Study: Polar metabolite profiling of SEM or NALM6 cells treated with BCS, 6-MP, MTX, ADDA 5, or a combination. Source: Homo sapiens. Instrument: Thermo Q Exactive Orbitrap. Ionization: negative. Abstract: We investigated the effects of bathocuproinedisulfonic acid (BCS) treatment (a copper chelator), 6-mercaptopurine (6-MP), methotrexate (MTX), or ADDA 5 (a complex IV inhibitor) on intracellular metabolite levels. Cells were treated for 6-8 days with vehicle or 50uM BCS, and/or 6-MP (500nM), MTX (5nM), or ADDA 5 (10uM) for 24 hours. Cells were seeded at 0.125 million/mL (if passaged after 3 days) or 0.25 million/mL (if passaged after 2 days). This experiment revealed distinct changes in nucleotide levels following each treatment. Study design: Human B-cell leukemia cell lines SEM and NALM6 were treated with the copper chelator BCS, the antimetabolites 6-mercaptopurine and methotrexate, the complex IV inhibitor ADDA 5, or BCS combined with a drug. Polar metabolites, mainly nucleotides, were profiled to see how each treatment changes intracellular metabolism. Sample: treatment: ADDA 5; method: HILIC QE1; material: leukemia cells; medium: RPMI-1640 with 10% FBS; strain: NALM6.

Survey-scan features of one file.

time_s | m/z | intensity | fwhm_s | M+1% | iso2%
259 | 232.986 | 2.6e6 | 25 | - | -
259 | 286.972 | 1.5e6 | 8 | - | -
259 | 394.763 | 1.2e6 | 11 | - | -
259 | 302.015 | 1.2e6 | 13 | - | -
260 | 641.945 | 7.2e6 | 3 | - | -
260 | 245.972 | 5.1e6 | 5 | - | -
260 | 366.971 | 6.5e5 | 5 | - | -
260 | 283.987 | 1.8e6 | 6 | - | -
262 | 395.016 | 1.2e6 | 4 | - | -
262 | 257.960 | 4.6e6 | 5 | - | -
262 | 129.019 | 4.3e6 | 22 | - | -
262 | 258.998 | 4.1e6 | 3 | - | -
262 | 257.874 | 4.0e6 | 14 | - | -
262 | 220.974 | 2.4e6 | 4 | - | -
262 | 167.005 | 2.3e6 | 10 | - | -
262 | 306.962 | 1.8e6 | 16 | - | -
264 | 382.965 | 7.3e6 | 6 | - | -
264 | 154.985 | 6.8e6 | 32 | - | -
264 | 277.996 | 6.2e6 | 12 | - | -
264 | 278.984 | 5.4e6 | 9 | - | -
264 | 197.977 | 4.2e6 | 16 | - | -
264 | 258.096 | 3.6e6 | 5 | - | -
264 | 184.023 | 3.3e6 | 6 | - | -
264 | 229.016 | 3.2e6 | 5 | - | -
264 | 205.974 | 3.0e6 | 18 | - | -
264 | 353.975 | 2.9e6 | 4 | - | -
264 | 200.013 | 2.8e6 | 11 | - | -
264 | 183.971 | 2.8e6 | 5 | - | -
264 | 178.987 | 2.7e6 | 6 | - | -
264 | 98.991 | 2.5e6 | 10 | - | -
264 | 243.990 | 2.3e6 | 5 | - | -
264 | 257.939 | 1.9e6 | 8 | - | -
264 | 305.979 | 1.7e6 | 4 | - | -
264 | 141.985 | 1.7e6 | 21 | - | -
264 | 150.002 | 1.5e6 | 6 | - | -
265 | 263.972 | 2.0e6 | 5 | - | -
265 | 230.995 | 1.8e6 | 6 | - | -
265 | 398.956 | 5.6e6 | 11 | - | -
265 | 202.987 | 5.1e6 | 6 | - | -
265 | 225.997 | 4.6e6 | 21 | - | -
265 | 258.999 | 3.7e6 | 2 | - | -
265 | 274.001 | 1.6e6 | 7 | - | -
265 | 394.750 | 1.5e6 | 5 | - | -
268 | 277.990 | 6.6e6 | 9 | - | -
268 | 795.937 | 3.6e6 | 11 | - | -
268 | 258.012 | 2.8e6 | 3 | - | -
268 | 394.916 | 2.1e6 | 8 | - | -
268 | 366.970 | 1.4e6 | 3 | - | -
272 | 258.092 | 3.9e6 | 14 | - | -
272 | 257.869 | 3.4e6 | 8 | - | -
272 | 128.035 | 3.1e6 | 11 | - | -
272 | 241.975 | 2.3e6 | 8 | - | -
273 | 237.977 | 2.2e6 | 9 | - | -
274 | 261.669 | 2.5e6 | 8 | - | -
274 | 232.986 | 2.4e6 | 15 | - | -
276 | 226.009 | 3.9e6 | 10 | - | -
278 | 135.986 | 7.1e6 | 14 | - | -
278 | 215.995 | 6.5e6 | 14 | - | -
278 | 234.985 | 6.0e6 | 8 | - | -
278 | 398.968 | 5.6e6 | 8 | - | -
278 | 82.996 | 5.3e6 | 10 | - | -
278 | 206.990 | 4.9e6 | 14 | - | -
278 | 176.984 | 4.5e6 | 10 | - | -
278 | 208.974 | 4.3e6 | 14 | - | -
278 | 126.986 | 3.1e6 | 10 | - | -
278 | 263.972 | 1.8e6 | 15 | - | -
279 | 394.931 | 7.3e6 | 8 | - | -
279 | 228.979 | 7.2e6 | 8 | - | -
279 | 275.973 | 6.8e6 | 11 | - | -
279 | 245.972 | 6.2e6 | 3 | - | -
279 | 87.997 | 6.2e6 | 6 | - | -
279 | 277.996 | 6.0e6 | 16 | - | -
279 | 228.997 | 5.5e6 | 10 | - | -
279 | 98.743 | 4.9e6 | 14 | - | -
279 | 155.976 | 4.6e6 | 14 | - | -
279 | 306.967 | 3.9e6 | 16 | - | -
279 | 233.977 | 3.9e6 | 10 | - | -
279 | 197.481 | 3.6e6 | 8 | - | -
279 | 154.996 | 3.4e6 | 8 | - | -
279 | 88.105 | 3.3e6 | 8 | - | -
279 | 124.987 | 2.8e6 | 14 | - | -
279 | 214.995 | 2.2e6 | 11 | - | -
279 | 189.979 | 2.0e6 | 8 | - | -
281 | 171.015 | 7.4e6 | 14 | - | -
281 | 260.969 | 5.5e6 | 6 | - | -
281 | 177.979 | 4.5e6 | 16 | - | -
281 | 257.872 | 3.9e6 | 14 | - | -
281 | 198.002 | 3.8e6 | 14 | - | -
281 | 173.007 | 3.6e6 | 10 | - | -
281 | 120.999 | 3.3e6 | 10 | - | -
281 | 139.985 | 3.2e6 | 14 | - | -
281 | 641.945 | 3.1e6 | 5 | - | -
281 | 258.095 | 2.9e6 | 4 | - | -
281 | 212.018 | 2.7e6 | 10 | - | -
281 | 261.989 | 2.6e6 | 6 | - | -
281 | 140.991 | 2.1e6 | 8 | - | -
281 | 200.013 | 2.0e6 | 17 | - | -
281 | 243.990 | 1.9e6 | 10 | - | -
281 | 84.975 | 1.9e6 | 6 | - | -
281 | 275.014 | 1.8e6 | 10 | - | -
282 | 625.949 | 4.3e6 | 6 | - | -
283 | 162.002 | 6.1e6 | 14 | - | -
283 | 181.992 | 5.2e6 | 14 | - | -
283 | 154.985 | 4.9e6 | 10 | - | -
283 | 174.002 | 4.1e6 | 13 | - | -
283 | 185.969 | 4.0e6 | 17 | - | -
283 | 202.987 | 4.0e6 | 8 | - | -
283 | 168.046 | 3.7e6 | 10 | - | -
283 | 220.974 | 2.7e6 | 5 | - | -
283 | 184.023 | 1.8e6 | 8 | - | -
283 | 98.991 | 1.7e6 | 10 | - | -
283 | 229.016 | 1.2e6 | 5 | - | -
283 | 244.008 | 1.2e6 | 6 | - | -
286 | 257.936 | 1.3e6 | 8 | - | -
287 | 394.924 | 2.4e6 | 9 | - | -
287 | 247.978 | 3.4e6 | 6 | - | -
287 | 176.018 | 1.9e6 | 6 | - | -
287 | 394.759 | 1.6e6 | 8 | - | -
287 | 108.022 | 1.6e6 | 6 | - | -
287 | 310.978 | 1.5e6 | 8 | - | -
289 | 321.985 | 6.1e6 | 8 | - | -
289 | 258.004 | 4.9e6 | 11 | - | -
289 | 154.996 | 3.3e6 | 10 | - | -
289 | 91.728 | 2.9e6 | 5 | - | -
289 | 395.995 | 2.5e6 | 8 | - | -
292 | 261.669 | 2.0e6 | 8 | - | -
292 | 261.662 | 1.7e6 | 13 | - | -
294 | 228.997 | 6.1e6 | 6 | - | -
294 | 257.956 | 3.2e6 | 6 | - | -
294 | 139.023 | 3.2e6 | 10 | - | -
294 | 394.916 | 3.0e6 | 6 | - | -
294 | 229.016 | 2.5e6 | 13 | - | -
294 | 198.986 | 2.0e6 | 6 | - | -
294 | 258.089 | 1.9e6 | 6 | - | -
294 | 290.991 | 1.9e6 | 8 | - | -
294 | 382.985 | 1.7e6 | 6 | - | -
297 | 277.995 | 7.5e6 | 4 | - | -
297 | 213.982 | 6.0e6 | 27 | - | -
297 | 278.984 | 3.2e6 | 4 | - | -
297 | 321.986 | 3.1e6 | 5 | - | -
297 | 234.985 | 3.1e6 | 3 | - | -
297 | 410.961 | 2.6e6 | 4 | - | -
297 | 382.966 | 2.5e6 | 3 | - | -
297 | 241.974 | 1.8e6 | 10 | - | -
297 | 246.970 | 1.4e6 | 3 | - | -
297 | 247.978 | 1.3e6 | 3 | - | -
297 | 426.956 | 1.3e6 | 6 | - | -
297 | 243.985 | 1.3e6 | 6 | - | -
297 | 277.944 | 1.1e6 | 6 | - | -
297 | 460.960 | 1.1e6 | 5 | - | -
297 | 310.977 | 9.9e5 | 3 | - | -
298 | 436.046 | 2.5e6 | 5 | - | -
298 | 586.993 | 2.3e6 | 4 | - | -
298 | 416.947 | 1.9e6 | 5 | - | -
298 | 333.043 | 1.7e6 | 7 | - | -
299 | 153.993 | 3.9e6 | 10 | - | -
299 | 812.921 | 3.2e6 | 10 | - | -
299 | 164.989 | 2.7e6 | 10 | - | -
299 | 139.985 | 2.3e6 | 5 | - | -
299 | 120.999 | 2.2e6 | 6 | - | -
299 | 126.986 | 2.0e6 | 8 | - | -
299 | 123.986 | 1.6e6 | 5 | - | -
299 | 305.979 | 1.1e6 | 3 | - | -
299 | 259.018 | 1.1e6 | 4 | - | -
299 | 237.977 | 9.3e5 | 5 | - | -
299 | 378.971 | 8.6e5 | 5 | - | -
299 | 232.986 | 8.1e5 | 4 | - | -
300 | 230.009 | 9.2e5 | 5 | - | -
302 | 130.087 | 6.5e6 | 18 | - | -
302 | 167.005 | 5.1e6 | 10 | - | -
302 | 137.105 | 3.9e6 | 16 | - | -
302 | 94.981 | 2.1e6 | 18 | - | -
303 | 128.035 | 6.5e6 | 47 | - | -
303 | 182.010 | 6.3e6 | 48 | - | -
303 | 586.993 | 3.0e6 | 4 | - | -
303 | 123.015 | 2.4e6 | 10 | - | -
303 | 594.979 | 1.5e6 | 4 | 27 | -
303 | 347.043 | 1.3e6 | 12 | 15 | -
303 | 99.009 | 1.2e6 | 11 | - | -
303 | 137.036 | 8.0e5 | 5 | - | -
303 | 261.062 | 7.5e5 | 5 | - | -
303 | 263.998 | 6.7e5 | 6 | - | -
303 | 179.056 | 5.8e5 | 5 | - | -
303 | 99.020 | 5.4e5 | 16 | - | -
303 | 156.030 | 4.9e5 | 13 | - | -
303 | 352.015 | 4.6e5 | 3 | - | -
303 | 346.047 | 4.3e5 | 6 | - | -
305 | 321.001 | 4.1e5 | 37 | - | -
308 | 275.980 | 4.0e6 | 11 | - | -
308 | 366.971 | 2.1e6 | 11 | - | -
308 | 245.982 | 1.9e6 | 8 | 19 | 6
308 | 125.047 | 1.5e6 | 13 | - | -
308 | 274.001 | 1.0e6 | 11 | - | -
308 | 141.019 | 5.4e5 | 6 | - | -
308 | 112.987 | 4.9e5 | 6 | - | -
308 | 153.031 | 4.6e5 | 13 | - | -
308 | 139.994 | 4.4e5 | 8 | - | -
308 | 394.757 | 4.2e5 | 11 | - | -
310 | 245.972 | 4.4e6 | 3 | - | -
310 | 144.030 | 8.1e5 | 39 | - | -
310 | 148.044 | 6.6e5 | 22 | - | -
310 | 214.120 | 4.7e5 | 16 | - | -
310 | 211.019 | 4.3e5 | 39 | - | -
311 | 367.007 | 1.5e6 | 10 | - | -
311 | 322.981 | 6.5e5 | 11 | - | -
311 | 129.031 | 4.9e5 | 14 | - | -
311 | 121.030 | 4.8e5 | 13 | - | -
313 | 625.950 | 1.7e6 | 8 | - | -
313 | 154.058 | 1.9e6 | 21 | - | -
315 | 85.004 | 1.3e6 | 43 | - | -
315 | 214.010 | 5.6e5 | 31 | - | -
315 | 74.025 | 5.0e5 | 40 | - | -
315 | 212.075 | 4.8e5 | 26 | - | -
316 | 88.004 | 9.9e5 | 50 | - | -
319 | 586.993 | 4.4e6 | 3 | 26 | 9
319 | 426.938 | 4.3e6 | 3 | 14 | 13
319 | 212.057 | 3.8e6 | 19 | - | -
319 | 381.982 | 3.7e6 | 3 | - | -
319 | 416.947 | 3.1e6 | 3 | - | -
319 | 350.010 | 3.0e6 | 8 | - | -
319 | 136.040 | 2.6e6 | 19 | - | -
319 | 316.040 | 2.5e6 | 3 | 14 | -
319 | 351.012 | 2.4e6 | 8 | 17 | -
319 | 379.979 | 2.2e6 | 3 | - | -
319 | 380.987 | 2.2e6 | 3 | - | -
319 | 382.966 | 2.1e6 | 3 | 20 | 11
319 | 261.967 | 2.0e6 | 4 | - | -
319 | 395.000 | 2.0e6 | 3 | 19 | -
319 | 170.010 | 1.9e6 | 42 | - | -
319 | 185.987 | 1.9e6 | 10 | - | -
319 | 167.994 | 1.8e6 | 10 | - | -
319 | 229.977 | 1.8e6 | 3 | - | -
319 | 410.961 | 1.7e6 | 3 | 20 | 12
319 | 255.233 | 1.6e6 | 16 | - | -
319 | 365.994 | 1.5e6 | 3 | - | -
319 | 123.009 | 1.4e6 | 42 | - | -
319 | 305.052 | 1.4e6 | 3 | 13 | -
319 | 394.931 | 1.2e6 | 9 | - | -
319 | 378.971 | 1.2e6 | 3 | - | -
319 | 217.977 | 1.2e6 | 6 | - | -
319 | 201.982 | 1.2e6 | 8 | - | -
319 | 214.072 | 1.2e6 | 16 | - | -
319 | 261.010 | 1.2e6 | 8 | - | -
319 | 284.975 | 1.1e6 | 6 | - | -
319 | 398.957 | 1.1e6 | 3 | - | -
319 | 122.025 | 1.1e6 | 24 | - | -
319 | 319.004 | 1.0e6 | 13 | - | -
319 | 284.845 | 1.0e6 | 3 | - | -
319 | 151.981 | 9.9e5 | 11 | - | -
319 | 198.005 | 9.8e5 | 10 | - | -
319 | 233.972 | 9.8e5 | 4 | - | -
319 | 168.013 | 9.7e5 | 29 | - | -
319 | 152.035 | 8.5e5 | 26 | - | -
319 | 426.955 | 8.4e5 | 3 | - | -
319 | 306.967 | 8.1e5 | 8 | - | -
319 | 293.176 | 7.9e5 | 10 | - | -
319 | 307.001 | 7.7e5 | 8 | - | -
319 | 321.986 | 7.6e5 | 6 | - | -
319 | 366.986 | 7.6e5 | 3 | - | -
319 | 294.994 | 7.6e5 | 3 | - | -
319 | 161.036 | 7.4e5 | 31 | - | -
319 | 395.008 | 7.4e5 | 3 | - | -
319 | 87.885 | 7.4e5 | 18 | - | -
319 | 343.967 | 7.3e5 | 3 | - | -
319 | 172.958 | 7.2e5 | 10 | - | -
319 | 154.963 | 7.2e5 | 10 | - | -
319 | 187.042 | 7.2e5 | 6 | - | -
319 | 291.009 | 7.1e5 | 8 | - | -
319 | 259.046 | 6.4e5 | 3 | - | -
319 | 242.176 | 6.4e5 | 13 | - | -
319 | 153.990 | 6.2e5 | 10 | - | -
319 | 506.931 | 6.1e5 | 3 | - | -
319 | 277.961 | 6.1e5 | 6 | - | -
319 | 626.954 | 5.9e5 | 3 | - | -
319 | 745.983 | 5.8e5 | 8 | - | -
319 | 271.035 | 5.8e5 | 9 | - | -
319 | 277.944 | 5.6e5 | 4 | - | -
319 | 553.005 | 5.4e5 | 4 | - | -
319 | 394.758 | 5.4e5 | 11 | - | -
319 | 178.992 | 5.4e5 | 29 | - | -
319 | 394.916 | 5.4e5 | 8 | - | -
319 | 158.046 | 5.1e5 | 5 | - | -
319 | 395.180 | 5.0e5 | 7 | - | -
319 | 277.996 | 4.9e5 | 8 | - | -
319 | 288.041 | 4.7e5 | 8 | - | -
319 | 199.022 | 4.7e5 | 6 | - | -
319 | 186.005 | 4.5e5 | 6 | - | -
319 | 169.026 | 4.5e5 | 13 | - | -
319 | 157.123 | 4.5e5 | 31 | - | -
319 | 244.008 | 4.5e5 | 4 | - | -
319 | 183.988 | 4.5e5 | 11 | - | -
319 | 291.975 | 4.4e5 | 3 | - | -
319 | 184.979 | 4.3e5 | 10 | - | -
319 | 197.977 | 4.3e5 | 8 | - | -
319 | 218.024 | 4.2e5 | 6 | - | -
319 | 148.033 | 4.2e5 | 10 | - | -
319 | 156.996 | 4.2e5 | 8 | - | -
319 | 171.030 | 4.2e5 | 13 | - | -
319 | 278.013 | 4.1e5 | 10 | - | -
321 | 144.997 | 1.8e6 | 24 | - | -
321 | 106.041 | 6.7e5 | 8 | - | -
321 | 185.969 | 6.4e5 | 8 | - | -
321 | 111.957 | 5.9e5 | 10 | - | -
321 | 192.030 | 5.3e5 | 24 | - | -
321 | 167.989 | 4.1e5 | 24 | - | -
323 | 759.970 | 4.6e6 | 13 | - | -
323 | 112.954 | 4.0e6 | 10 | - | -
323 | 217.021 | 2.6e6 | 10 | - | -
323 | 246.023 | 1.8e6 | 3 | - | -
323 | 474.959 | 1.5e6 | 6 | - | -
323 | 187.022 | 1.4e6 | 8 | - | -
323 | 306.020 | 1.3e6 | 8 | 17 | -
323 | 245.016 | 1.2e6 | 8 | - | -
323 | 337.013 | 1.1e6 | 8 | - | -
323 | 83.025 | 9.7e5 | 42 | - | -
323 | 278.984 | 8.5e5 | 3 | - | -
323 | 394.923 | 7.3e5 | 5 | - | -
323 | 417.950 | 5.5e5 | 4 | - | -
323 | 349.059 | 4.9e5 | 8 | - | -
324 | 593.980 | 4.7e5 | 10 | - | -
324 | 761.967 | 7.1e5 | 24 | - | -
324 | 140.035 | 5.2e5 | 22 | - | -
324 | 90.028 | 5.0e5 | 22 | - | -
326 | 142.999 | 2.0e6 | 11 | - | -
326 | 99.009 | 2.0e6 | 11 | - | -
329 | 272.003 | 4.6e6 | 24 | 16 | -
329 | 245.972 | 3.2e6 | 3 | - | -
329 | 141.020 | 1.0e6 | 22 | - | -
329 | 226.997 | 8.1e5 | 3 | - | -
329 | 384.976 | 8.0e5 | 8 | - | -
329 | 283.265 | 7.8e5 | 11 | - | -
329 | 109.041 | 6.6e5 | 40 | - | -
329 | 277.018 | 6.3e5 | 6 | - | -
329 | 261.996 | 5.5e5 | 6 | - | -
329 | 159.030 | 5.4e5 | 19 | - | -
329 | 377.054 | 5.2e5 | 6 | - | -
329 | 349.014 | 4.9e5 | 12 | - | -
329 | 563.007 | 4.2e5 | 5 | - | -
332 | 245.972 | 5.9e6 | 3 | 8 | -
332 | 308.982 | 4.4e6 | 8 | 20 | -
332 | 276.988 | 4.0e6 | 3 | - | -
332 | 260.993 | 3.4e6 | 3 | - | -
332 | 394.993 | 2.6e6 | 3 | - | -
332 | 177.041 | 2.6e6 | 26 | - | -
332 | 289.038 | 2.5e6 | 5 | - | -
332 | 350.010 | 2.5e6 | 5 | - | -
332 | 760.965 | 2.3e6 | 26 | - | -
332 | 373.023 | 1.9e6 | 10 | - | -
332 | 394.987 | 1.8e6 | 3 | - | -
332 | 350.993 | 1.6e6 | 8 | - | -
332 | 245.016 | 1.4e6 | 3 | - | -
332 | 261.967 | 1.1e6 | 5 | - | -
332 | 229.977 | 1.0e6 | 3 | - | -
332 | 394.931 | 9.6e5 | 4 | - | -
332 | 261.010 | 9.4e5 | 3 | - | -
332 | 277.961 | 8.9e5 | 5 | - | -
332 | 302.985 | 8.4e5 | 3 | - | -
332 | 232.974 | 8.3e5 | 5 | - | -
332 | 245.982 | 7.5e5 | 3 | - | -
332 | 390.050 | 7.4e5 | 6 | - | -
332 | 233.972 | 5.8e5 | 8 | - | -
332 | 153.020 | 4.3e5 | 8 | - | -
334 | 122.025 | 9.9e5 | 18 | - | -
334 | 780.948 | 5.7e5 | 19 | - | -
334 | 134.047 | 5.3e5 | 39 | - | -
334 | 163.077 | 4.5e5 | 8 | - | -
335 | 169.008 | 5.0e5 | 39 | - | -
337 | 726.995 | 5.4e6 | 14 | - | -
337 | 390.038 | 5.1e6 | 3 | - | -
337 | 245.972 | 4.5e6 | 4 | 10 | -
337 | 217.021 | 2.5e6 | 10 | - | -
337 | 124.988 | 2.4e6 | 8 | - | -
337 | 216.015 | 1.6e6 | 13 | - | -
337 | 553.005 | 1.1e6 | 3 | - | -
337 | 167.994 | 1.1e6 | 8 | - | -
337 | 187.022 | 1.1e6 | 11 | - | -
337 | 246.024 | 1.0e6 | 9 | - | -
337 | 408.048 | 9.7e5 | 3 | - | -
337 | 166.015 | 6.8e5 | 40 | - | -
337 | 410.048 | 5.9e5 | 6 | - | -
337 | 201.982 | 5.8e5 | 6 | - | -
337 | 98.025 | 5.7e5 | 32 | - | -
337 | 288.041 | 5.7e5 | 9 | - | -
337 | 584.977 | 5.4e5 | 8 | - | -
337 | 407.028 | 4.4e5 | 13 | - | -
339 | 102.020 | 3.9e6 | 8 | - | -
339 | 135.030 | 3.9e6 | 51 | - | -
339 | 101.025 | 3.9e6 | 11 | - | -
339 | 165.041 | 3.3e6 | 10 | - | -
339 | 83.014 | 3.3e6 | 8 | - | -
339 | 127.004 | 2.5e6 | 13 | - | -
339 | 71.014 | 2.1e6 | 8 | - | -
339 | 88.988 | 1.9e6 | 55 | - | -
339 | 115.004 | 1.8e6 | 11 | - | -
339 | 175.025 | 1.8e6 | 16 | - | -
339 | 208.986 | 1.2e6 | 18 | - | -
339 | 126.020 | 9.9e5 | 27 | - | -
339 | 113.991 | 8.5e5 | 10 | - | -
339 | 112.004 | 4.9e5 | 10 | - | -
340 | 383.048 | 4.5e6 | 5 | 15 | -
